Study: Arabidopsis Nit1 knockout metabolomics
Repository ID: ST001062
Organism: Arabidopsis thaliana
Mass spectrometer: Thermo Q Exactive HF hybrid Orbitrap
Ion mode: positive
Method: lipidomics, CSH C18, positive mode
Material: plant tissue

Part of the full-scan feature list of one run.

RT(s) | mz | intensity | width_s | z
341 | 929.618 | 7.5e5 | 4 | 1
342 | 302.145 | 6.0e5 | 7 | -
343 | 905.580 | 1.7e6 | 3 | 1
343 | 436.343 | 1.1e6 | 15 | 1
343 | 550.448 | 9.5e5 | 3 | 1
343 | 913.510 | 9.3e5 | 3 | 1
343 | 627.551 | 5.9e5 | 7 | 1
344 | 789.617 | 5.5e6 | 3 | 1
344 | 829.581 | 2.7e6 | 4 | 1
344 | 824.626 | 1.2e6 | 4 | 1
344 | 774.255 | 1.1e6 | 3 | 1
344 | 869.558 | 6.7e5 | 3 | 1
344 | 812.693 | 4.9e6 | 3 | 1
344 | 788.518 | 9.7e5 | 6 | 1
345 | 814.630 | 3.7e6 | 6 | 1
345 | 828.656 | 3.0e6 | 6 | 1
345 | 850.639 | 2.5e6 | 7 | 1
345 | 767.631 | 2.3e6 | 3 | 1
345 | 547.346 | 1.9e6 | 3 | 1
345 | 887.567 | 1.5e6 | 4 | 1
345 | 151.076 | 1.4e6 | 4 | 1
345 | 811.673 | 1.1e6 | 4 | -
345 | 772.587 | 5.7e5 | 3 | 1
345 | 187.058 | 5.6e5 | 33 | -
345 | 236.168 | 1.6e6 | 16 | -
345 | 758.570 | 1.3e6 | 4 | 1
345 | 186.135 | 7.4e5 | 3 | -
345 | 901.550 | 6.3e5 | 4 | 1
346 | 515.414 | 9.9e5 | 6 | 1
346 | 214.102 | 1.3e6 | 14 | -
346 | 603.536 | 5.8e5 | 3 | 1
347 | 532.440 | 3.8e6 | 6 | 1
347 | 760.586 | 1.5e6 | 3 | 1
347 | 537.536 | 6.8e5 | 3 | 1
347 | 919.558 | 6.6e5 | 4 | 1
347 | 996.714 | 6.0e5 | 3 | 1
347 | 560.472 | 5.6e5 | 6 | 1
347 | 896.674 | 5.6e5 | 3 | 1
347 | 537.396 | 5.0e5 | 6 | -
347 | 800.617 | 2.4e6 | 3 | 1
347 | 540.536 | 2.1e6 | 3 | 1
347 | 770.571 | 2.0e6 | 4 | 1
347 | 791.566 | 1.4e6 | 3 | 1
347 | 868.608 | 1.1e6 | 4 | 1
347 | 834.600 | 8.4e5 | 3 | 1
347 | 988.694 | 6.3e5 | 4 | -
348 | 993.650 | 2.2e6 | 3 | 1
349 | 747.608 | 5.5e5 | 7 | -
349 | 842.592 | 3.5e6 | 4 | 1
349 | 451.358 | 1.8e6 | 3 | -
349 | 864.574 | 1.1e6 | 4 | 1
349 | 551.426 | 8.4e5 | 4 | 1
349 | 478.390 | 7.6e5 | 13 | 1
349 | 413.267 | 7.2e5 | 4 | 1
349 | 805.612 | 5.7e5 | 3 | 1
350 | 392.288 | 2.0e6 | 52 | 1
350 | 503.410 | 1.4e6 | 2 | 1
350 | 452.363 | 1.0e6 | 3 | 1
350 | 206.090 | 8.9e5 | 42 | -
351 | 214.080 | 1.1e6 | 4 | -
351 | 749.625 | 3.2e6 | 4 | 1
351 | 591.499 | 2.6e6 | 4 | 1
351 | 789.617 | 2.2e6 | 5 | 1
351 | 662.573 | 1.6e6 | 2 | 1
351 | 629.455 | 1.2e6 | 4 | 1
351 | 573.488 | 1.0e6 | 4 | 1
351 | 335.258 | 8.9e5 | 4 | -
351 | 490.426 | 5.9e5 | 3 | -
351 | 152.128 | 5.2e5 | 4 | -
352 | 313.274 | 8.2e5 | 4 | 1
352 | 617.515 | 7.1e5 | 3 | 1
352 | 1165.010 | 7.3e5 | 2 | 1
353 | 753.550 | 1.1e6 | 4 | 1
353 | 778.591 | 4.7e6 | 3 | 1
353 | 574.518 | 4.2e6 | 4 | 1
353 | 707.492 | 3.7e6 | 4 | -
353 | 736.544 | 2.5e6 | 4 | 1
353 | 165.861 | 1.9e6 | 3 | -
353 | 473.400 | 1.5e6 | 5 | 1
353 | 165.865 | 1.3e6 | 3 | 2
353 | 748.594 | 1.3e6 | 3 | -
353 | 170.117 | 9.3e5 | 3 | -
353 | 723.510 | 9.1e5 | 2 | 1
353 | 722.532 | 8.8e5 | 4 | -
353 | 792.606 | 8.7e5 | 3 | 1
353 | 166.111 | 8.6e5 | 3 | -
353 | 701.411 | 7.0e5 | 4 | -
353 | 1126.046 | 6.2e5 | 3 | 1
353 | 170.122 | 6.2e5 | 3 | -
353 | 166.116 | 6.0e5 | 3 | -
353 | 731.492 | 5.9e5 | 4 | 1
353 | 694.497 | 5.6e5 | 3 | -
353 | 187.636 | 5.3e5 | 4 | -
354 | 607.392 | 7.6e5 | 2 | 1
354 | 800.617 | 1.5e6 | 4 | -
354 | 848.507 | 6.7e5 | 3 | 1
354 | 857.610 | 6.3e5 | 2 | -
354 | 812.581 | 6.2e5 | 5 | 1
355 | 887.568 | 1.3e6 | 5 | 1
355 | 406.794 | 9.0e5 | 5 | 2
355 | 856.608 | 7.2e5 | 4 | -
355 | 800.657 | 7.2e5 | 6 | 1
356 | 801.621 | 8.5e5 | 6 | -
356 | 503.410 | 7.6e5 | 3 | 1
357 | 611.556 | 6.6e5 | 4 | -
357 | 313.274 | 5.3e6 | 3 | 1
357 | 577.520 | 3.8e6 | 3 | 1
357 | 339.290 | 3.6e6 | 3 | 1
357 | 802.642 | 3.6e6 | 3 | 1
357 | 795.539 | 1.2e6 | 3 | 1
358 | 770.571 | 3.4e6 | 3 | 1
358 | 595.530 | 1.5e6 | 3 | -
358 | 840.613 | 7.5e5 | 3 | 1
358 | 629.567 | 6.0e5 | 4 | 1
358 | 664.604 | 5.4e5 | 3 | 1
358 | 792.554 | 5.2e5 | 4 | 1
358 | 909.539 | 2.1e6 | 4 | 1
358 | 420.810 | 8.9e5 | 4 | 2
358 | 865.528 | 8.5e5 | 3 | 1
360 | 762.602 | 3.9e6 | 4 | 1
360 | 891.528 | 1.2e6 | 3 | 1
360 | 436.343 | 1.1e6 | 14 | 1
360 | 596.530 | 8.2e5 | 5 | 1
360 | 214.106 | 6.7e5 | 11 | -
360 | 579.536 | 5.1e5 | 4 | -
361 | 141.001 | 4.0e6 | 68 | -
361 | 131.163 | 1.6e6 | 17 | -
361 | 812.694 | 1.5e6 | 7 | 1
361 | 766.653 | 5.8e5 | 3 | 1
361 | 258.098 | 5.7e5 | 41 | -
361 | 768.579 | 3.4e6 | 3 | 1
361 | 925.535 | 1.2e6 | 3 | 1
361 | 413.267 | 9.9e5 | 5 | 1
361 | 325.221 | 8.3e5 | 14 | 1
361 | 796.610 | 7.0e5 | 2 | 1
361 | 209.081 | 6.0e5 | 3 | -
361 | 341.306 | 5.2e5 | 4 | 1
362 | 301.141 | 3.7e6 | 7 | 1
362 | 903.565 | 2.2e6 | 4 | 1
362 | 812.579 | 5.7e5 | 5 | -
363 | 214.080 | 1.3e6 | 6 | -
363 | 228.105 | 5.7e5 | 34 | -
363 | 366.264 | 1.5e6 | 14 | 1
364 | 782.646 | 1.4e6 | 7 | 1
364 | 810.600 | 2.0e6 | 4 | 1
364 | 811.674 | 6.0e5 | 7 | -
364 | 767.634 | 1.6e6 | 3 | 1
365 | 654.604 | 3.8e6 | 3 | 1
365 | 300.145 | 1.1e6 | 59 | -
365 | 197.151 | 8.1e5 | 3 | -
365 | 200.074 | 7.3e5 | 16 | -
365 | 236.168 | 1.7e6 | 14 | 1
365 | 814.633 | 1.5e6 | 4 | 1
365 | 852.649 | 1.1e6 | 3 | 1
365 | 969.649 | 1.1e6 | 3 | 1
365 | 478.390 | 7.5e5 | 12 | -
365 | 758.570 | 5.6e5 | 5 | 1
365 | 887.731 | 5.1e5 | 5 | 1
366 | 800.625 | 3.8e6 | 4 | 1
366 | 341.306 | 5.1e5 | 4 | -
366 | 828.657 | 5.0e5 | 3 | 1
368 | 907.534 | 3.0e6 | 2 | 1
368 | 856.608 | 7.3e5 | 2 | 1
368 | 891.529 | 7.3e5 | 3 | -
369 | 233.112 | 6.0e5 | 16 | -
370 | 980.648 | 4.0e6 | 7 | 1
370 | 223.389 | 3.5e6 | 6 | 2
370 | 223.639 | 2.6e6 | 6 | 2
370 | 953.603 | 6.5e5 | 2 | -
370 | 861.802 | 6.5e5 | 4 | -
370 | 1090.717 | 5.5e5 | 4 | -
371 | 223.632 | 4.5e6 | 5 | 2
371 | 994.665 | 2.1e6 | 5 | 1
371 | 721.558 | 1.1e6 | 7 | -
371 | 1008.682 | 8.8e5 | 6 | 1
371 | 834.532 | 6.2e5 | 3 | -
371 | 835.535 | 5.8e5 | 3 | -
371 | 886.265 | 5.6e5 | 3 | -
371 | 223.130 | 6.0e5 | 5 | -
371 | 615.246 | 5.6e5 | 5 | 1
371 | 894.058 | 6.9e5 | 4 | -
372 | 720.554 | 2.3e6 | 7 | -
372 | 522.598 | 1.4e6 | 4 | 1
372 | 927.104 | 5.9e5 | 3 | -
373 | 839.659 | 9.9e5 | 4 | -
373 | 684.204 | 7.5e5 | 3 | 1
373 | 937.532 | 7.4e5 | 5 | 1
373 | 569.432 | 5.0e5 | 4 | -
374 | 751.552 | 8.8e5 | 3 | -
374 | 915.526 | 4.2e6 | 3 | 1
374 | 552.433 | 1.6e6 | 2 | 1
374 | 838.658 | 1.5e6 | 4 | -
374 | 870.622 | 1.4e6 | 3 | 1
374 | 568.428 | 9.1e5 | 4 | -
374 | 209.081 | 7.7e5 | 2 | -
374 | 690.508 | 6.5e5 | 7 | -
374 | 688.573 | 5.0e5 | 7 | 1
375 | 896.674 | 7.3e5 | 4 | 1
375 | 746.571 | 1.1e6 | 4 | 1
375 | 448.841 | 6.0e5 | 4 | 2
375 | 714.657 | 5.0e5 | 4 | 1
376 | 749.624 | 4.6e6 | 3 | 1
376 | 939.549 | 3.5e6 | 4 | 1
376 | 543.493 | 1.3e6 | 4 | 1
376 | 203.180 | 8.4e5 | 3 | -
376 | 866.590 | 7.7e5 | 8 | 1
376 | 217.195 | 6.7e5 | 4 | -
376 | 271.242 | 6.4e5 | 8 | -
376 | 748.616 | 5.6e5 | 3 | -
376 | 766.652 | 5.5e5 | 3 | 1
376 | 353.321 | 5.3e5 | 4 | 1
376 | 149.133 | 5.1e5 | 4 | -
376 | 475.431 | 5.0e5 | 6 | 1
377 | 760.699 | 4.1e6 | 4 | 1
377 | 810.602 | 1.2e6 | 4 | 1
377 | 826.678 | 1.1e6 | 3 | 1
377 | 800.661 | 9.8e5 | 4 | 1
377 | 759.677 | 6.5e5 | 3 | -
377 | 848.660 | 6.1e5 | 3 | 1
377 | 822.645 | 5.4e5 | 3 | -
377 | 907.535 | 2.4e6 | 4 | 1
378 | 214.074 | 5.4e5 | 12 | -
378 | 214.101 | 1.1e6 | 7 | -
379 | 313.274 | 4.0e6 | 3 | 1
379 | 789.617 | 3.3e6 | 5 | 1
379 | 337.274 | 2.8e6 | 3 | 1
379 | 552.515 | 2.5e6 | 3 | 1
379 | 631.471 | 1.7e6 | 4 | 1
379 | 593.515 | 1.4e6 | 3 | 1
379 | 812.694 | 1.3e6 | 5 | 1
379 | 848.273 | 1.2e6 | 3 | 1
379 | 152.632 | 1.0e6 | 3 | -
379 | 782.646 | 7.5e5 | 4 | 1
379 | 776.693 | 6.5e5 | 5 | 1
379 | 152.636 | 6.4e5 | 3 | -
379 | 683.485 | 6.3e5 | 3 | 1
379 | 909.539 | 6.2e5 | 4 | -
379 | 673.456 | 6.0e5 | 3 | -
379 | 663.455 | 5.1e5 | 13 | 1
379 | 714.508 | 5.0e5 | 8 | 1
379 | 753.620 | 1.2e6 | 6 | 1
379 | 867.543 | 1.1e6 | 4 | 1
381 | 931.596 | 1.6e6 | 3 | 1
382 | 301.141 | 4.3e6 | 6 | 1
383 | 636.557 | 4.6e6 | 4 | 1
383 | 641.513 | 3.2e6 | 4 | 1
383 | 413.267 | 1.1e6 | 6 | 1
383 | 664.588 | 6.8e5 | 3 | 1
384 | 878.670 | 1.8e6 | 5 | 1
384 | 856.689 | 1.5e6 | 6 | 1
384 | 816.550 | 6.2e5 | 4 | 1
385 | 852.655 | 2.5e6 | 4 | 1
385 | 794.569 | 2.5e6 | 3 | 1
385 | 830.673 | 2.0e6 | 5 | 1
385 | 798.602 | 5.6e5 | 4 | 1
385 | 866.665 | 8.6e5 | 3 | 1
385 | 753.618 | 7.6e5 | 3 | -
385 | 892.609 | 7.5e5 | 3 | 1
386 | 870.623 | 4.9e6 | 6 | 1
386 | 748.661 | 2.9e6 | 3 | 1
386 | 840.650 | 2.2e6 | 3 | 1
386 | 407.368 | 6.5e5 | 5 | -
386 | 896.623 | 6.4e5 | 3 | 1
386 | 339.305 | 5.5e5 | 4 | -
386 | 578.531 | 5.4e5 | 7 | 1
386 | 891.566 | 2.5e6 | 3 | 1
386 | 918.529 | 9.5e5 | 6 | -
387 | 545.509 | 4.0e6 | 4 | 1
388 | 552.515 | 1.6e6 | 4 | 1
388 | 982.652 | 7.4e5 | 5 | 1
388 | 214.102 | 1.3e6 | 13 | -
389 | 917.530 | 2.5e6 | 6 | -
389 | 223.382 | 2.1e6 | 3 | 2
389 | 223.632 | 1.5e6 | 3 | 2
389 | 223.389 | 1.3e6 | 3 | 2
389 | 980.649 | 1.2e6 | 5 | 1
389 | 223.639 | 9.1e5 | 3 | -
389 | 994.666 | 6.9e5 | 4 | 1
389 | 565.568 | 6.2e5 | 3 | -
389 | 875.570 | 5.5e5 | 3 | 1
389 | 615.246 | 5.3e5 | 3 | -
390 | 820.550 | 5.7e5 | 5 | 1
391 | 568.428 | 4.0e6 | 6 | -
391 | 862.618 | 1.1e6 | 6 | 1
392 | 664.589 | 5.3e5 | 3 | -
392 | 641.513 | 2.1e6 | 3 | 1
392 | 131.163 | 1.5e6 | 2 | -
392 | 880.631 | 1.4e6 | 5 | 1
392 | 781.582 | 9.0e5 | 3 | 1
392 | 854.665 | 8.2e5 | 4 | 1
392 | 165.128 | 4.9e6 | 4 | 1
392 | 696.591 | 1.8e6 | 3 | 1
393 | 302.145 | 7.4e5 | 10 | -
393 | 858.623 | 7.2e5 | 4 | 1
394 | 679.619 | 5.3e6 | 4 | -
394 | 737.622 | 2.5e6 | 3 | 1
394 | 413.267 | 1.1e6 | 9 | 1
394 | 760.699 | 1.1e6 | 4 | 1
394 | 782.646 | 9.2e5 | 4 | 1
394 | 617.603 | 7.9e5 | 3 | 1
394 | 701.549 | 6.1e5 | 3 | 1
394 | 679.432 | 2.4e6 | 4 | 1
394 | 805.613 | 9.3e5 | 4 | 1
395 | 214.074 | 5.4e5 | 14 | -
395 | 801.661 | 1.1e6 | 5 | -
395 | 434.825 | 9.5e5 | 4 | 2
396 | 824.618 | 1.7e6 | 4 | 1
396 | 868.644 | 7.0e5 | 4 | 1
396 | 846.600 | 5.2e5 | 4 | 1
397 | 748.661 | 2.3e6 | 3 | 1
397 | 800.658 | 2.1e6 | 5 | -
397 | 363.269 | 1.8e6 | 3 | 1
397 | 753.618 | 9.6e5 | 3 | 1
397 | 807.594 | 7.3e5 | 3 | 1
397 | 654.604 | 4.6e6 | 4 | 1
397 | 702.602 | 3.1e6 | 4 | 1
397 | 695.614 | 2.6e6 | 4 | 1
397 | 848.660 | 1.9e6 | 3 | 1
397 | 676.586 | 1.8e6 | 6 | 1
397 | 730.651 | 1.8e6 | 4 | 1
397 | 826.678 | 1.6e6 | 3 | 1
397 | 820.585 | 1.4e6 | 3 | 1
397 | 327.305 | 1.1e6 | 4 | 1
397 | 585.502 | 9.4e5 | 3 | 1
397 | 822.644 | 8.2e5 | 3 | 1
397 | 735.607 | 7.8e5 | 4 | 1
397 | 758.683 | 5.3e5 | 4 | -
397 | 562.536 | 1.9e6 | 3 | 1
397 | 608.578 | 9.0e5 | 3 | 1
397 | 285.258 | 6.3e5 | 7 | -
397 | 842.565 | 5.3e5 | 4 | 1
398 | 233.113 | 6.6e5 | 10 | -
398 | 214.102 | 1.3e6 | 12 | -
399 | 624.557 | 8.4e5 | 3 | 1
399 | 629.513 | 5.4e5 | 3 | 1
399 | 807.631 | 5.2e5 | 3 | 1
400 | 1147.329 | 7.1e5 | 3 | 1
400 | 1146.328 | 6.0e5 | 3 | -
400 | 805.590 | 1.6e6 | 3 | 1
400 | 788.609 | 8.5e5 | 4 | -
400 | 557.436 | 8.2e5 | 3 | 1
400 | 748.616 | 7.4e5 | 4 | -
400 | 421.311 | 7.1e5 | 4 | -
400 | 395.368 | 6.5e5 | 4 | -
400 | 463.358 | 6.3e5 | 3 | 1
401 | 766.653 | 3.9e6 | 4 | -
401 | 191.107 | 2.9e6 | 4 | 1
401 | 407.368 | 1.5e6 | 4 | 1
401 | 667.546 | 1.3e6 | 3 | 1
401 | 599.483 | 1.2e6 | 4 | 1
401 | 475.431 | 1.2e6 | 4 | 1
401 | 205.123 | 1.2e6 | 4 | 1
401 | 489.374 | 1.1e6 | 3 | 1
401 | 151.076 | 1.1e6 | 4 | -
401 | 531.421 | 9.5e5 | 3 | 1
401 | 847.574 | 8.2e5 | 3 | -
401 | 217.195 | 6.7e5 | 4 | -
401 | 196.162 | 5.5e5 | 5 | 2
401 | 840.613 | 5.5e5 | 3 | 1
401 | 287.201 | 5.4e5 | 3 | -
401 | 982.259 | 5.2e5 | 4 | 1
401 | 187.403 | 5.1e5 | 3 | -
401 | 339.305 | 1.2e6 | 4 | 1
401 | 271.242 | 6.9e5 | 4 | -
402 | 767.633 | 5.3e6 | 4 | 1
402 | 811.673 | 1.9e6 | 5 | -
402 | 1029.702 | 1.3e6 | 3 | 1
402 | 760.699 | 1.0e6 | 4 | 1
402 | 1024.748 | 9.0e5 | 4 | 1
402 | 1052.613 | 7.6e5 | 3 | 1
402 | 395.295 | 5.9e5 | 4 | 1
402 | 463.430 | 5.6e5 | 4 | 1
402 | 892.686 | 3.5e6 | 4 | 1
402 | 480.514 | 2.2e6 | 4 | 1
402 | 697.630 | 1.9e6 | 5 | -
402 | 732.667 | 1.3e6 | 7 | 1
402 | 580.546 | 1.3e6 | 4 | 1
402 | 708.651 | 8.9e5 | 5 | 1
402 | 903.565 | 7.7e5 | 5 | 1
402 | 543.493 | 7.0e5 | 3 | 1
403 | 812.619 | 2.4e6 | 4 | 1
403 | 366.264 | 1.8e6 | 60 | -
403 | 425.801 | 5.5e5 | 6 | 2
404 | 475.415 | 5.3e6 | 4 | 1
404 | 131.163 | 1.7e6 | 7 | -
404 | 816.649 | 1.0e6 | 4 | 1
404 | 692.599 | 8.6e5 | 4 | 1
404 | 862.618 | 5.6e5 | 3 | 1
404 | 137.127 | 5.5e5 | 4 | -
404 | 236.168 | 1.7e6 | 43 | -
404 | 531.478 | 1.6e6 | 3 | 1
404 | 165.128 | 9.1e5 | 3 | -
404 | 137.123 | 8.1e5 | 4 | -
404 | 492.442 | 5.4e5 | 3 | 1
404 | 419.352 | 2.1e6 | 4 | 1
404 | 698.632 | 1.6e6 | 6 | 1
404 | 695.614 | 1.2e6 | 4 | 1
404 | 730.651 | 1.0e6 | 3 | 1
404 | 570.439 | 8.9e5 | 4 | -
404 | 850.597 | 6.2e5 | 3 | 1
